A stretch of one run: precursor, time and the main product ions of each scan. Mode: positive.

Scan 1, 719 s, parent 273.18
mass/charge	rel_int (%)
108.9058	13
122.9978	27
166.9937	12
179.0204	82
197.0156	88
209.0241	14
215.0072	14
226.9888	30
241.0507	12
255.0337	100

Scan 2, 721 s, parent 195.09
mass/charge	rel_int (%)
89.0338	9
111.0702	8
125.0409	11
135.0119	15
137.8735	100
149.0699	14
152.9190	18
163.0225	8
167.0175	29
176.9589	48

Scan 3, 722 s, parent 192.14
mass/charge	rel_int (%)
116.0331	4
118.8467	25
136.0013	3
155.9774	14
160.0217	4
173.9922	100
174.9704	4

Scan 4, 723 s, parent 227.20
mass/charge	rel_int (%)
156.9797	15
158.9071	8
166.9652	9
171.0166	15
182.9776	9
184.0481	11
184.9911	26
195.0500	23
199.0600	17
208.9506	100

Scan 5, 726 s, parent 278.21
mass/charge	rel_int (%)
194.1778	12
206.8988	14
209.9814	34
222.1102	46
232.0857	18
235.0520	21
236.0644	73
242.0979	11
250.1590	12
260.0481	100

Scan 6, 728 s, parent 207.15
mass/charge	rel_int (%)
71.8757	23
88.9509	29
132.9304	53
146.9718	19
149.1369	25
151.0350	79
161.0378	29
164.9339	28
174.9288	30
189.0840	100

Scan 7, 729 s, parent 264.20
mass/charge	rel_int (%)
177.0395	9
179.0670	42
189.9466	13
190.9660	23
199.9266	25
219.1061	15
221.9392	21
235.9209	21
246.1455	100
247.1095	39

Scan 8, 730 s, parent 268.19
mass/charge	rel_int (%)
123.8766	8
140.9105	4
182.9901	8
211.9753	14
222.0345	11
233.1456	17
236.9957	9
240.0120	5
250.0491	41
250.9964	100

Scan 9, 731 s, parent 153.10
mass/charge	rel_int (%)
82.9399	73
84.0569	52
106.9684	50
109.1278	14
110.8911	40
120.8739	56
125.0217	30
134.8925	100
135.8526	38
138.8696	13

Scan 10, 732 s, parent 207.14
mass/charge	rel_int (%)
88.9556	22
132.9974	46
144.9645	21
146.9627	27
150.9053	71
161.0423	23
164.9543	69
174.9339	26
179.0667	23
188.9344	100

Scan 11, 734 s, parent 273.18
mass/charge	rel_int (%)
99.8544	66
100.9187	35
108.9337	7
122.9591	9
177.0525	8
178.9804	38
197.0580	49
215.0610	7
227.0217	24
255.0579	100

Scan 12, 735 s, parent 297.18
mass/charge	rel_int (%)
144.9915	5
223.0650	7
232.9947	5
239.1458	5
251.0858	25
261.1100	14
267.1611	6
269.0558	12
279.0418	100
282.1308	6

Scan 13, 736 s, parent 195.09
mass/charge	rel_int (%)
94.9856	17
120.9727	20
124.9903	38
133.0715	14
134.9924	18
137.9619	84
148.9442	19
151.1529	15
167.0320	42
176.9405	100

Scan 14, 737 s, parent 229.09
mass/charge	rel_int (%)
104.8553	17
150.8791	100
171.0736	3
173.0477	7
187.1190	6
193.0015	5
197.0204	7
201.0909	5
211.0246	25
211.9046	8

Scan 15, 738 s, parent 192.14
mass/charge	rel_int (%)
97.9446	3
115.9283	5
118.8905	25
156.0625	13
160.0118	3
173.9894	100
174.9071	5

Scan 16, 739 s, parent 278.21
mass/charge	rel_int (%)
145.0531	3
165.9527	3
200.9851	19
204.0025	12
209.8851	4
221.9765	6
232.0655	5
236.2029	3
250.1238	3
260.0493	100

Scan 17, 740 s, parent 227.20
mass/charge	rel_int (%)
153.1406	7
157.0092	9
166.9735	9
171.0394	15
182.9381	8
184.8880	20
191.0925	17
194.9087	24
199.0209	14
208.9747	100

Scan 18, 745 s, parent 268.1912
mass/charge	rel_int (%)
156.1784	3
182.9035	8
191.0070	4
198.0144	3
222.1026	6
233.0482	17
235.8263	3
236.8574	3
250.0338	26
250.9447	100

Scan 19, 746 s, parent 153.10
mass/charge	rel_int (%)
82.9287	83
84.0751	46
92.9837	15
94.8930	71
106.9034	47
108.9592	24
111.0995	22
125.0428	37
134.9231	100
135.9223	28

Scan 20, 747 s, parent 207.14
mass/charge	rel_int (%)
71.9326	14
88.9601	25
132.9705	38
145.0610	24
147.0301	16
150.9345	100
164.9569	45
174.8996	19
179.0095	32
188.9680	87

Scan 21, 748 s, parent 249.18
mass/charge	rel_int (%)
161.0192	4
187.1043	4
189.0330	13
191.1177	10
193.0878	7
203.0200	8
207.0673	8
220.9214	4
230.9918	100
232.1446	11

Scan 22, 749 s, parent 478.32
mass/charge	rel_int (%)
209.0242	9
248.9666	21
308.2406	20
353.0445	66
393.0629	76
404.2771	8
432.2399	11
442.8088	8
460.2717	100
469.4731	61

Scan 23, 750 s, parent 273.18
mass/charge	rel_int (%)
179.1676	41
194.9382	9
196.9610	51
199.0828	11
214.9931	10
226.9948	30
229.0029	13
245.1400	22
255.0414	100
255.8677	10

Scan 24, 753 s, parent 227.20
mass/charge	rel_int (%)
157.0263	11
158.9440	10
162.9745	18
170.9573	23
181.0156	20
184.9784	19
191.0262	21
195.1281	26
199.0382	12
208.9695	100

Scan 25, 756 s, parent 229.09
mass/charge	rel_int (%)
104.9090	16
150.8880	100
168.9999	8
172.9426	7
175.9624	8
194.1064	9
197.0060	8
201.0573	10
210.9380	48
211.9947	12

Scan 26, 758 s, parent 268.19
mass/charge	rel_int (%)
115.9999	19
126.0369	24
145.9917	18
183.0471	74
200.1457	28
221.9541	41
236.8609	27
240.0356	22
250.0989	100
250.8133	34

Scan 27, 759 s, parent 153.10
mass/charge	rel_int (%)
80.9610	7
82.9968	78
83.9591	9
92.9399	17
96.0787	8
109.0327	15
111.8607	7
134.9595	100
135.9354	56
138.9239	10

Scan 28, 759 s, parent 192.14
mass/charge	rel_int (%)
115.9490	5
118.9114	28
150.0488	2
155.9881	14
159.9434	7
174.0073	100
174.9933	6

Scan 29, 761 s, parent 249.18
mass/charge	rel_int (%)
161.0983	6
175.0364	6
189.0412	16
193.0086	6
203.0504	7
205.2130	6
207.0389	8
213.0367	6
231.0805	100
231.9627	14

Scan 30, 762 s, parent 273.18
mass/charge	rel_int (%)
179.0970	28
187.0260	8
197.0796	53
213.1350	8
226.9938	18
229.0847	8
231.1350	8
245.0829	12
255.0065	100
256.1089	11

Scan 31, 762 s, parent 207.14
mass/charge	rel_int (%)
133.0009	64
144.9724	25
146.9678	15
149.0373	15
150.9963	93
165.0681	50
174.8546	20
178.9878	29
188.8783	100
191.9912	15

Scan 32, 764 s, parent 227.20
mass/charge	rel_int (%)
109.0467	6
157.0168	6
158.9187	11
169.0640	6
170.9240	26
185.0427	19
190.9754	19
195.0526	30
199.0239	14
208.9980	100

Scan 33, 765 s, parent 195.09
mass/charge	rel_int (%)
106.8857	8
120.9539	9
124.9604	15
134.9372	19
137.9232	64
148.9970	16
152.9435	13
163.0367	33
167.0373	17
176.9427	100

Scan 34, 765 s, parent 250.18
mass/charge	rel_int (%)
147.1606	5
155.9806	5
174.0915	7
183.9956	5
190.0051	9
191.1373	4
193.9869	18
204.2625	7
232.0300	100
233.1134	16

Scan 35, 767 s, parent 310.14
mass/charge	rel_int (%)
221.9942	9
254.1814	5
264.2935	11
265.0313	7
266.0402	79
273.9987	7
274.9723	22
277.8533	24
292.0861	100
293.0396	42

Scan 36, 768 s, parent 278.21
mass/charge	rel_int (%)
193.1073	24
209.9193	21
218.1514	11
232.0181	16
234.8670	10
236.0454	85
246.1045	10
250.1674	14
259.9647	100
263.0390	16

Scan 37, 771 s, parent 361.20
mass/charge	rel_int (%)
142.1015	5
179.0097	6
179.1786	17
189.1826	5
197.1898	22
242.9265	6
343.9721	5
361.1996	100

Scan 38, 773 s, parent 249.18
mass/charge	rel_int (%)
132.9474	4
187.1369	4
188.9927	17
191.0602	4
192.9466	7
203.0052	9
204.9673	3
207.0862	5
231.0329	100
231.9516	12

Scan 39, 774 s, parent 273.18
mass/charge	rel_int (%)
179.0260	18
188.9027	11
197.0173	41
213.1130	12
215.0233	10
217.0038	11
242.9986	11
245.0091	12
255.0508	100
255.9563	10

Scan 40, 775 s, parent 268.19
mass/charge	rel_int (%)
129.9849	26
163.8856	15
183.0091	100
200.0852	36
208.0405	17
222.1496	21
224.9612	12
225.9861	29
250.0399	64
251.1744	39

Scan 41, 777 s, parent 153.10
mass/charge	rel_int (%)
82.9814	60
84.0438	39
93.0428	46
95.0314	11
106.9817	11
109.0183	52
120.9681	34
125.0380	26
134.9778	100
135.9878	38

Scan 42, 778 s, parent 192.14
mass/charge	rel_int (%)
98.0025	3
116.0360	5
118.9296	20
135.9964	2
150.0649	3
155.9314	13
159.9425	5
173.9825	100
174.9128	5

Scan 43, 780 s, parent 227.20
mass/charge	rel_int (%)
148.9543	7
153.0037	6
167.0237	8
171.0090	13
181.0510	6
185.1264	14
191.0872	12
195.0502	29
198.9928	9
208.9085	100

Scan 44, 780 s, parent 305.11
mass/charge	rel_int (%)
121.9964	15
123.0505	5
152.8933	62
168.9022	100
230.9470	3
257.1542	4
259.1736	8
261.0956	10
277.0324	4
286.9908	33

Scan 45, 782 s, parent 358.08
mass/charge	rel_int (%)
138.9487	20
173.9704	82
312.0315	7
322.0527	2
323.0258	9
326.1713	3
339.9930	17
340.9893	100

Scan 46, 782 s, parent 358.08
mass/charge	rel_int (%)
67.0739	4
120.9549	5
138.9939	28
174.0916	9
196.1801	4
215.9710	4
236.1838	4
323.1673	11
341.1784	20
358.0838	100

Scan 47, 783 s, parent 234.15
mass/charge	rel_int (%)
148.0430	8
160.0571	4
175.1010	6
178.0744	9
188.0184	10
191.0958	5
192.1336	22
205.9187	5
215.9664	26
216.9978	100

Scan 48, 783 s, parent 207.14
mass/charge	rel_int (%)
71.9963	21
88.9158	26
122.9708	29
132.9223	77
147.0982	28
150.8839	83
160.9706	19
165.0724	24
174.8600	23
188.9814	100

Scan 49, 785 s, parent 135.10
mass/charge	rel_int (%)
59.0833	4
92.9772	34
95.1166	10
102.8907	60
107.0203	100
117.0833	4
119.0081	28

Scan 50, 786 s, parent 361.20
mass/charge	rel_int (%)
67.8945	6
89.8818	6
142.0119	7
144.1105	6
153.0584	6
161.8725	7
179.1797	8
197.1892	9
258.9638	7
361.1988	100

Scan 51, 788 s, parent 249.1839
mass/charge	rel_int (%)
175.0225	5
187.0272	4
188.9775	10
191.0965	6
192.9190	8
202.9985	10
207.0759	4
213.0470	6
231.0251	100
232.0059	11

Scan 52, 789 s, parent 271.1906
mass/charge	rel_int (%)
188.9559	12
197.1099	19
213.0445	17
216.9207	13
227.1618	13
228.9713	7
241.0023	7
242.9016	11
245.0225	10
254.9804	100

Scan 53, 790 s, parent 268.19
mass/charge	rel_int (%)
109.9001	97
129.8732	41
183.0389	97
185.0738	51
217.8635	60
236.9910	99
240.0531	70
250.1270	100
251.0903	51
253.0533	52

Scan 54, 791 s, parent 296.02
mass/charge	rel_int (%)
214.0416	15
215.0494	100
250.0183	13

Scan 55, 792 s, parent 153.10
mass/charge	rel_int (%)
82.8844	77
83.9804	10
95.0069	73
97.0527	10
108.8992	59
111.0317	21
120.8511	70
123.0443	12
124.9387	12
135.0238	100

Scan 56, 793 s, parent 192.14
mass/charge	rel_int (%)
98.0366	3
116.0943	6
118.9398	21
135.0815	3
135.9686	5
150.0527	2
156.0808	13
159.9794	5
173.9754	100
174.9117	5

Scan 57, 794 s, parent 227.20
mass/charge	rel_int (%)
149.0882	8
157.0030	10
171.0356	12
177.0863	8
181.0969	9
185.0695	14
191.0634	17
194.9657	40
199.0210	16
209.1335	100

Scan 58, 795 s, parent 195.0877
mass/charge	rel_int (%)
106.9394	9
120.9795	12
125.0290	12
133.0006	10
134.9573	10
137.9850	40
138.9279	9
149.0091	11
167.0067	12
177.0155	100

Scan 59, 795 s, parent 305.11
mass/charge	rel_int (%)
111.0256	12
125.0128	9
153.0057	42
168.9080	100
257.2289	26
259.0601	22
261.1056	24
269.1365	10
277.1657	13
287.0699	54

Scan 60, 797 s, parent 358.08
mass/charge	rel_int (%)
138.8838	27
173.9671	100
300.1270	3
312.0421	8
323.2585	10
340.0630	31
341.0849	68

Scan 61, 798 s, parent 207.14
mass/charge	rel_int (%)
88.9928	21
129.0201	14
132.9404	45
145.0578	19
149.0576	27
150.9322	69
161.1588	16
165.0978	38
178.9335	18
188.9349	100

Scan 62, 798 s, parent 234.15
mass/charge	rel_int (%)
113.0464	8
148.0264	8
176.1576	12
178.0595	7
188.1041	8
190.9874	10
191.9936	65
206.0231	9
215.9975	36
217.0175	100

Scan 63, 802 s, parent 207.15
mass/charge	rel_int (%)
71.9206	17
88.9546	24
132.9536	45
144.8499	23
147.1503	19
149.0297	15
150.9519	56
165.0756	24
174.8487	14
188.9342	100

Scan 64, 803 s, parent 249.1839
mass/charge	rel_int (%)
146.8918	5
160.9275	5
165.0361	5
187.1296	5
189.0211	13
192.9900	7
202.9904	19
213.0527	5
231.0296	100
232.0500	5

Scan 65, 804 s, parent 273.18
mass/charge	rel_int (%)
196.9651	9
198.9799	5
212.9593	6
217.1107	9
224.9956	7
227.0661	100
231.0235	4
241.0116	5
244.9879	18
255.0136	44

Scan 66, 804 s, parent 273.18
mass/charge	rel_int (%)
66.0763	4
157.1008	26
215.2522	5
227.1792	100
264.0235	5
273.1810	11

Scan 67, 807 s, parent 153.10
mass/charge	rel_int (%)
82.8833	35
94.9588	90
96.9919	32
107.0202	14
108.9544	31
111.1088	16
120.8661	39
124.9967	12
134.9652	100
139.0362	13

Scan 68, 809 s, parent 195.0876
mass/charge	rel_int (%)
111.0107	14
125.0331	14
135.0545	22
137.9376	61
138.9998	13
148.9567	20
152.9823	13
162.8879	17
167.0288	10
176.9865	100

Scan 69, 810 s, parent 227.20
mass/charge	rel_int (%)
157.0121	28
158.8776	13
171.0161	13
176.9949	7
184.9302	21
190.9312	24
195.0091	52
199.0328	7
208.9869	100
210.0975	7

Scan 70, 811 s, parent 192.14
mass/charge	rel_int (%)
116.0328	3
118.9089	25
135.0013	3
135.9336	8
156.0406	13
159.8682	3
163.9390	2
173.9896	100
174.8574	4

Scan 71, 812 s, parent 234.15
mass/charge	rel_int (%)
146.0155	8
148.1424	12
160.0363	6
176.1381	9
177.0172	5
188.0203	13
192.0657	18
206.0914	11
216.0139	18
216.9822	100

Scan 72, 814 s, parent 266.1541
mass/charge	rel_int (%)
109.9018	49
136.0670	34
182.9631	74
185.0886	24
235.9888	44
236.8745	39
240.0522	29
250.0979	100
251.1298	56
253.1752	24

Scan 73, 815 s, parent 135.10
mass/charge	rel_int (%)
59.0833	3
88.8612	14
89.9136	26
93.0000	5
103.0142	100
107.0419	59
116.9648	9

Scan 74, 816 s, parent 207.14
mass/charge	rel_int (%)
88.8877	26
122.9481	23
132.9557	70
148.9423	21
150.9087	48
160.8868	19
165.0402	29
174.9604	22
178.9279	23
188.9395	100

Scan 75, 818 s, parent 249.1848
mass/charge	rel_int (%)
147.1082	3
175.0003	4
189.0063	13
191.0879	4
192.9790	34
202.9890	11
207.0062	4
213.0114	4
230.9936	100
233.0226	6

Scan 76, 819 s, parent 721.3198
mass/charge	rel_int (%)
692.7435	100

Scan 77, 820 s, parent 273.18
mass/charge	rel_int (%)
185.1163	13
189.0279	7
197.0560	8
199.0456	7
211.0548	6
227.0688	100
241.1074	6
244.9844	22
255.1035	71
258.1447	6

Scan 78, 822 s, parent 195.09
mass/charge	rel_int (%)
88.8620	12
120.8920	12
132.9889	14
135.0696	23
137.9794	69
139.0910	18
148.9668	33
162.9274	27
167.0491	19
177.0011	100

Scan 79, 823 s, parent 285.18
mass/charge	rel_int (%)
124.9192	25
160.8927	10
186.8897	27
222.8708	82
225.0065	31
227.0767	12
241.0291	24
253.0449	16
257.1432	17
267.0487	100

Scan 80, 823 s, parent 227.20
mass/charge	rel_int (%)
149.0014	8
158.9455	21
171.0480	18
177.2294	9
182.9086	9
185.1292	39
190.9810	14
195.0208	36
198.8942	11
208.9750	100

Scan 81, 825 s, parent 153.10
mass/charge	rel_int (%)
78.9478	8
82.9361	35
95.1006	23
106.9788	23
108.9256	18
110.9981	19
125.0300	10
134.9362	100
135.9543	70
139.0416	12

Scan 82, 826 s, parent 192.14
mass/charge	rel_int (%)
116.0495	3
118.8748	20
135.9567	2
156.0161	12
159.8822	5
173.9772	100
174.8431	3

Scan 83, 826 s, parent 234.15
mass/charge	rel_int (%)
147.9002	17
175.0863	9
176.0483	17
178.0893	16
187.9911	10
191.1281	12
191.9717	49
206.1042	22
216.0651	32
216.9897	100

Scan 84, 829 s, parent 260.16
mass/charge	rel_int (%)
97.8654	39
101.8865	33
118.8939	27
119.9574	81
153.9921	18
176.0045	26
190.0268	19
218.0962	47
228.1120	23
242.0353	100

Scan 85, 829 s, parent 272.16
mass/charge	rel_int (%)
85.8906	76
119.0324	30
120.1132	14
144.9784	28
165.9542	100
178.9487	47
186.9831	50
199.0104	31
254.0120	70
254.9276	24

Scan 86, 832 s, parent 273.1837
mass/charge	rel_int (%)
187.9982	6
199.0022	11
204.8740	6
212.9371	9
225.1879	7
227.0284	24
231.0886	5
241.0661	10
244.9814	15
254.9857	100

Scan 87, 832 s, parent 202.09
mass/charge	rel_int (%)
102.0331	7
123.9903	6
131.8254	6
141.9646	7
145.9498	100
156.1097	12
160.0256	11
173.9873	18
184.0362	33
184.8985	47

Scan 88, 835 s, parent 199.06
mass/charge	rel_int (%)
71.9180	24
111.0023	15
124.9461	34
125.9776	100
143.0202	26
157.0257	25
166.9700	19
170.9739	21
181.0049	74
182.0640	12

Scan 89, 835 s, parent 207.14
mass/charge	rel_int (%)
118.9402	10
122.8851	11
132.8926	33
136.9533	33
144.9425	18
146.9884	14
150.9225	44
160.8969	11
164.8990	12
188.9894	100

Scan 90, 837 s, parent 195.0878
mass/charge	rel_int (%)
82.8997	10
88.9126	24
96.9675	10
132.9828	17
134.9910	8
137.9181	61
148.9368	28
162.8316	35
167.0230	10
176.8936	100

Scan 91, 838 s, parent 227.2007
mass/charge	rel_int (%)
107.0801	9
143.1096	9
152.9597	14
157.0935	8
170.9841	14
185.0076	17
190.9489	38
195.0742	43
198.8946	11
208.9848	100

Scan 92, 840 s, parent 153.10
mass/charge	rel_int (%)
71.0417	11
83.0932	31
83.9571	18
96.9494	11
106.8613	12
109.0824	19
111.0019	11
120.8992	100
134.9933	73
135.9493	40

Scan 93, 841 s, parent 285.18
mass/charge	rel_int (%)
124.9662	24
160.9354	18
186.8751	26
222.8565	100
225.1012	16
239.0936	14
243.1436	22
257.1324	14
267.1056	75
268.0703	21

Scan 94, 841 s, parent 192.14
mass/charge	rel_int (%)
97.9322	2
116.0969	3
118.9273	19
156.0529	13
160.0165	5
173.9769	100
174.9347	4

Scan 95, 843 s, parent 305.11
mass/charge	rel_int (%)
107.0570	13
181.1539	6
199.0565	8
245.2372	6
258.9778	100
262.0026	6
263.0612	5
269.1227	6
277.0957	10
287.0034	65

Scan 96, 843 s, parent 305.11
mass/charge	rel_int (%)
69.0613	6
75.9082	7
130.9588	6
162.0676	7
176.0308	6
179.8199	6
195.8321	6
259.1003	100
259.1991	6
277.1111	30

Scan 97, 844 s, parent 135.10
mass/charge	rel_int (%)
78.9542	5
89.8704	18
92.9286	3
102.8680	100
106.9493	26
117.0184	10

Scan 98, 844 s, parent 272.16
mass/charge	rel_int (%)
85.9760	69
97.9665	39
111.9900	27
119.9899	21
144.9521	26
166.0664	79
187.0574	100
198.9659	65
230.1339	38
254.0618	92

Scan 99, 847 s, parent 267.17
mass/charge	rel_int (%)
98.8571	15
154.8928	18
165.9599	20
183.0448	49
210.9328	51
217.0964	30
223.1603	20
225.0668	14
234.9653	11
248.9709	100

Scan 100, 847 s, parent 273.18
mass/charge	rel_int (%)
175.0466	5
188.0386	7
197.1726	5
198.8973	5
213.1392	8
215.1024	7
225.0661	15
227.1548	13
230.9980	4
255.0400	100

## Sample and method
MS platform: LTQ Orbitrap XL
Study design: Non-target screening of polar organic contaminants in Swiss wastewater effluent using high resolution MS/MS.
Preparation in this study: LC-HRMS/MS on LTQ Orbitrap XL, positive electrospray ionization mode.
Material: wastewater effluent
Method: positive mode, LTQ Orbitrap XL
Data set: Characterising Swiss Wastewater with HR-MS/MS 2014
Tags: Wastewater effluent
